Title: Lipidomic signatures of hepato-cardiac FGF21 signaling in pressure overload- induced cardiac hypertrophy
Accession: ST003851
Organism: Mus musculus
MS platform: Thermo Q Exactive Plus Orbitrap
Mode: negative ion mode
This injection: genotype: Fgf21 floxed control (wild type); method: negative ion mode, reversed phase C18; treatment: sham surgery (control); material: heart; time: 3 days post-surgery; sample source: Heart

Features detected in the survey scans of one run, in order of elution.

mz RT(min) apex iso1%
331.0228 5.78 8.1e4 -
723.0485 5.78 7.7e4 -
348.9934 5.78 7.4e4 -
481.0131 5.78 7.4e4 -
493.0300 5.78 7.1e4 -
659.0532 5.78 6.4e4 -
999.4909 5.79 1.2e5 70
230.9881 5.79 1.0e5 -
513.0192 5.79 8.1e4 -
297.0170 5.79 6.5e4 -
573.0374 5.79 6.4e4 -
405.0170 5.80 1.2e5 -
545.0255 5.80 8.6e4 -
239.0141 5.80 7.7e4 -
759.5665 5.80 7.5e4 -
427.0213 5.81 9.5e4 -
725.0444 5.81 7.0e4 -
525.0559 5.81 6.4e4 -
215.0091 5.82 3.3e5 -
879.5864 5.82 1.3e5 -
515.0517 5.82 7.9e4 -
230.9878 5.83 1.1e5 -
220.9837 5.83 8.4e4 -
834.5668 5.85 2.5e5 -
848.5452 5.85 1.4e5 -
499.0211 5.85 8.7e4 -
395.0153 5.85 7.9e4 -
686.4773 5.85 6.4e4 -
180.9883 5.86 9.8e4 -
463.0391 5.86 7.9e4 -
732.5644 5.86 6.5e4 -
778.5697 5.87 2.9e5 38
845.4286 5.87 2.7e5 53
892.5475 5.87 2.0e5 59
268.9857 5.87 8.6e4 -
697.0499 5.87 7.6e4 -
834.5300 5.87 7.1e4 -
201.8581 5.88 2.4e5 -
835.5701 5.88 1.2e5 -
465.0180 5.89 1.2e5 -
